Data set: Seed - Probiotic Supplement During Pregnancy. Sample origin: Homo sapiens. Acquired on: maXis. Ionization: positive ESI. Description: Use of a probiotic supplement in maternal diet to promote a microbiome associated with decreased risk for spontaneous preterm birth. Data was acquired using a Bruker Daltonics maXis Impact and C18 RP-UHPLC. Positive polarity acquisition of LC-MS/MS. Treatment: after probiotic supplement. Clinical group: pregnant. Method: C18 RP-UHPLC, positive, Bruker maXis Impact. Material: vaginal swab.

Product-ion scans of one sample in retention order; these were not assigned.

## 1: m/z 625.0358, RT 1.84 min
mz,intensity
331.953,17
393.970,27
413.977,19
415.974,17
455.987,21
475.993,31
477.989,46
540.005,116
541.009,19
558.016,38
622.029,999
623.032,183

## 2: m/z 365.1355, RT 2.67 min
mz,intensity
209.092,49
305.156,505
363.161,999
365.135,150

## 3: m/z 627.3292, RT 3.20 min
mz,intensity
395.979,43
477.993,67
541.031,50
542.012,86
567.301,163
568.301,102
622.029,63
623.036,92
624.034,999
625.034,128

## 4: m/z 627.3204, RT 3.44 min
mz,intensity
267.154,18
541.999,22
569.315,57
570.321,40
622.025,18
623.040,20
624.034,371
625.035,77
627.320,999

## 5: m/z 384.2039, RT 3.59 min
mz,intensity
234.069,32
381.693,31
384.204,999

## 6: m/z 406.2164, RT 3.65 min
mz,intensity
219.091,19
403.708,31
406.216,999

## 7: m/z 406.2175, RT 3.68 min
mz,intensity
177.112,123
225.144,151
233.069,157
403.711,100
406.216,999

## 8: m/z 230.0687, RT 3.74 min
mz,intensity
77.038,89
100.990,52
105.032,792
117.000,60
145.016,88
147.982,130
149.059,283
160.990,999
161.993,55
163.026,48
165.993,69
179.000,600
197.011,265
215.022,85

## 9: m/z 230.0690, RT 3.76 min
mz,intensity
100.990,94
105.033,999
106.036,128
147.983,134
149.059,284
150.064,71
160.990,824
161.991,44
163.026,50
165.992,136
179.000,517
197.010,368
198.015,43
215.021,122

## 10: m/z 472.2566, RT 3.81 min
mz,intensity
144.077,11
177.110,18
233.076,25
469.248,24
472.256,999

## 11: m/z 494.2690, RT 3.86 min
mz,intensity
89.058,14
133.085,20
144.076,16
257.188,14
285.183,12
303.199,11
321.122,11
491.261,27
491.758,31
492.264,15
494.270,999

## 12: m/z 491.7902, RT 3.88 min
mz,intensity
355.044,999

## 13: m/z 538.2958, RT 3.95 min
mz,intensity
166.089,11
177.111,10
535.782,12
538.295,999

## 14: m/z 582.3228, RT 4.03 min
mz,intensity
133.088,15
144.077,10
579.311,16
579.826,10
582.323,999

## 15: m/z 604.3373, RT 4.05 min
mz,intensity
89.059,8
114.066,10
122.067,9
133.087,20
181.063,8
337.109,8
602.335,12
604.335,999

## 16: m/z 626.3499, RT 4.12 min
mz,intensity
393.970,18
416.977,17
456.993,19
475.990,20
477.989,22
478.987,30
540.004,20
541.012,102
542.010,23
559.020,29
622.037,39
623.032,999
624.032,290
626.350,90

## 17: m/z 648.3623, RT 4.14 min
mz,intensity
89.057,31
133.086,27
233.077,29
337.106,116
648.362,999

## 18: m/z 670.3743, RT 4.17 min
mz,intensity
89.059,47
622.028,44
670.377,999

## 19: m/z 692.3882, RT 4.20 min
mz,intensity
622.018,53
692.389,999

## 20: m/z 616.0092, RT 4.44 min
mz,intensity
133.084,375
144.073,199
166.088,178
337.100,197
393.968,379
413.983,254
477.990,398
540.003,635
558.019,304
616.005,999

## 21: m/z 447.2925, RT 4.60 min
mz,intensity
124.080,29
160.986,46
447.292,999

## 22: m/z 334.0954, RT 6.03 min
mz,intensity
77.038,31
105.032,762
106.035,62
149.058,999
150.062,96
160.990,508
161.994,34
179.001,333
180.004,23
197.011,173
215.021,56
249.042,71
267.053,53
327.054,20

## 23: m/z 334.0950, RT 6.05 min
mz,intensity
77.037,42
105.032,796
106.036,52
149.058,999
150.062,102
160.990,507
161.993,37
179.000,323
180.003,31
197.011,171
215.022,61
249.042,66
267.052,45
327.054,22

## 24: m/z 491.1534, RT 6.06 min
mz,intensity
105.032,765
149.058,999
150.062,113
160.990,261
179.000,179
249.042,116
267.052,114
334.095,959
335.097,91
371.079,260
372.084,65
389.091,65
475.105,566
476.110,191

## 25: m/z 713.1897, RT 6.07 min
mz,intensity
149.058,61
160.988,20
179.003,19
249.044,53
267.050,49
337.103,411
338.108,140
371.079,79
389.092,19
399.075,999
400.078,177
401.083,50
417.085,204
418.087,35

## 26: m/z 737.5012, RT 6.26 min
mz,intensity
735.322,19
737.502,999

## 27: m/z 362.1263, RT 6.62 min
mz,intensity
105.032,999
106.036,48
160.989,374
163.074,484
164.077,104
179.000,230
197.010,95
215.023,28
219.033,28
237.042,28
323.049,27

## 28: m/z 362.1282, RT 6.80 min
mz,intensity
77.037,52
95.048,19
105.033,999
106.036,45
160.990,203
161.994,36
163.074,524
164.077,35
179.000,165
197.011,130
215.021,30
243.098,204
277.078,19
295.084,28

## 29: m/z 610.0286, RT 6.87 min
mz,intensity
89.059,20
121.064,15
133.085,23
144.075,10
177.111,18
247.207,12
365.142,9
407.208,13
451.234,15
495.264,12
566.001,11
608.021,68
608.352,58
610.026,999

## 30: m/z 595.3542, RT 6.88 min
mz,intensity
89.059,23
121.064,12
133.085,35
144.076,18
166.090,10
177.112,16
247.208,12
407.208,15
451.235,12
495.257,12
551.323,13
593.343,77
593.680,60
595.352,999

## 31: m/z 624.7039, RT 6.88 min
mz,intensity
393.973,25
413.982,13
415.972,13
455.990,19
475.997,18
477.994,36
540.009,100
541.013,16
558.020,32
622.033,999
623.037,183
624.702,129

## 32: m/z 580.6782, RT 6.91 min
mz,intensity
89.061,19
133.085,33
144.077,15
177.116,23
247.208,17
407.206,17
495.259,16
536.650,35
536.985,27
541.971,22
578.372,35
578.672,77
579.005,65
580.676,999

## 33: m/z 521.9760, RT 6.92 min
mz,intensity
89.059,16
121.065,28
133.086,27
165.092,16
177.112,27
233.071,17
271.149,22
287.151,21
407.204,27
451.237,23
495.263,17
519.969,220
520.303,193
521.975,999

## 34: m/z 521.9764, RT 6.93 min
mz,intensity
89.059,28
121.066,26
133.086,29
177.116,36
189.042,20
233.070,38
271.150,20
277.097,26
287.149,21
419.229,22
519.385,25
519.973,194
520.305,177
521.974,999

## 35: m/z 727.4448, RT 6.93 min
mz,intensity
89.060,10
102.068,7
121.065,8
124.080,5
133.086,22
177.112,15
247.207,13
291.235,7
724.434,11
724.936,9
727.443,999

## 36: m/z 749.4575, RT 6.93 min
mz,intensity
89.060,11
124.082,5
133.086,18
177.113,8
247.207,13
291.234,7
683.915,5
746.450,11
746.951,10
749.456,999

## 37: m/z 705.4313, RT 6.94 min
mz,intensity
89.060,10
121.064,6
133.085,20
177.113,7
247.208,12
291.234,7
702.422,10
702.924,7
705.430,999

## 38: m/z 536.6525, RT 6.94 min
mz,intensity
89.061,39
133.086,42
177.112,37
233.070,44
319.201,37
337.217,31
407.201,32
451.234,40
495.254,32
534.343,120
534.646,187
534.849,92
534.979,216
536.649,999

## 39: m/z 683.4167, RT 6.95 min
mz,intensity
89.059,9
102.067,5
121.065,6
133.086,15
177.113,7
247.206,12
291.232,5
640.363,8
680.405,12
680.909,10
683.415,999

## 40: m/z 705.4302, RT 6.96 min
mz,intensity
89.060,12
133.086,14
177.112,5
247.206,9
702.420,11
702.928,7
705.429,999

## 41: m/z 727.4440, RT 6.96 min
mz,intensity
89.060,8
124.080,6
133.085,14
177.112,9
247.207,9
291.236,7
661.403,13
661.903,12
669.889,6
724.433,11
724.933,10
725.436,7
727.443,999

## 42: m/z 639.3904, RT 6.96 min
mz,intensity
89.060,10
102.067,5
121.064,9
133.086,15
177.113,8
247.207,10
636.379,15
636.883,10
637.390,6
639.389,999

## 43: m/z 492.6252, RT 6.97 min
mz,intensity
89.062,222
121.064,365
177.113,285
233.070,491
277.099,190
287.145,195
328.162,179
407.215,237
490.319,999
490.822,907
490.951,826

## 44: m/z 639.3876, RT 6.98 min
mz,intensity
89.059,10
121.065,8
133.086,11
247.206,8
596.333,7
636.377,20
636.880,11
637.379,7
639.387,999

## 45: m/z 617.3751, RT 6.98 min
mz,intensity
121.064,9
133.085,14
247.206,7
393.973,7
413.979,7
455.993,6
475.998,6
477.994,12
540.010,31
558.023,14
614.365,17
614.865,12
615.367,6
617.373,999

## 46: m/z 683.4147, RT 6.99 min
mz,intensity
133.087,14
149.094,5
247.207,6
291.233,8
617.373,20
617.871,11
618.373,6
625.355,7
680.403,9
680.905,11
681.409,10
683.413,999

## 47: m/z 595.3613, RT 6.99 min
mz,intensity
89.059,9
121.064,9
133.085,11
177.113,5
247.206,7
552.306,7
592.351,17
592.850,16
593.356,8
595.360,999

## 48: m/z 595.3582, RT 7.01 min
mz,intensity
89.059,6
121.064,11
133.085,13
177.110,6
247.206,8
552.305,6
592.349,15
592.852,11
593.349,9
595.357,999

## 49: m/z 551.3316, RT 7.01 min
mz,intensity
89.059,10
121.063,18
133.085,10
177.111,5
247.204,7
271.149,5
331.176,5
419.227,5
488.259,7
508.276,9
548.321,20
548.822,16
549.323,15
551.330,999

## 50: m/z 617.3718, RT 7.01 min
mz,intensity
331.954,17
337.103,15
393.971,28
413.978,13
415.973,26
455.990,21
475.992,25
477.991,56
540.007,163
558.017,59
614.694,15
615.032,24
615.362,13
617.370,999

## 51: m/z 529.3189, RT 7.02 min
mz,intensity
89.058,14
102.067,6
121.064,19
122.067,5
133.084,17
177.112,6
247.207,7
341.308,6
466.245,6
486.261,7
526.308,16
526.812,22
527.314,11
529.317,999

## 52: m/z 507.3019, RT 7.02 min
mz,intensity
89.059,23
102.065,9
121.063,30
133.084,42
165.091,13
233.074,8
247.201,9
287.147,12
375.204,8
419.231,8
504.296,38
504.798,29
505.291,35
507.304,999

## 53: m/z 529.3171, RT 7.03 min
mz,intensity
121.062,7
199.092,10
233.071,6
247.209,9
331.172,7
341.302,6
361.187,7
419.227,8
466.247,9
486.264,9
526.307,34
526.809,27
527.313,16
529.317,999

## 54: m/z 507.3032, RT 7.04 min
mz,intensity
89.057,9
121.064,15
199.094,12
247.204,7
277.097,7
287.144,10
331.172,10
347.170,7
375.203,9
463.268,7
504.293,34
504.796,21
505.300,19
507.303,999

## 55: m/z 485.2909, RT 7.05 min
mz,intensity
121.065,34
133.085,26
247.207,15
271.152,12
277.090,12
287.150,14
331.179,12
375.197,13
391.206,13
435.232,13
482.280,21
482.785,49
483.292,16
485.290,999

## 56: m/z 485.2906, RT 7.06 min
mz,intensity
89.056,23
155.064,22
271.147,18
287.151,22
341.305,53
482.282,63
482.781,58
483.285,22
485.288,999

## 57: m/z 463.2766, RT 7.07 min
mz,intensity
214.119,53
233.069,50
277.102,46
379.160,96
397.169,56
415.181,67
433.197,124
460.273,96
460.772,145
461.262,47
463.276,999

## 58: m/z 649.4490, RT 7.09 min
mz,intensity
337.103,18
385.183,21
617.369,31
617.869,27
646.381,38
646.888,29
647.331,11
647.372,16
649.449,999

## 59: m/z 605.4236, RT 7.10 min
mz,intensity
133.085,10
385.174,12
573.337,20
573.836,9
574.339,8
602.352,21
602.847,12
603.343,8
603.852,9
605.423,999

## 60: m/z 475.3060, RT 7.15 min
mz,intensity
89.061,11
133.085,16
135.001,12
340.275,11
395.130,12
411.130,12
413.148,14
472.297,27
472.802,12
473.344,999
475.305,724
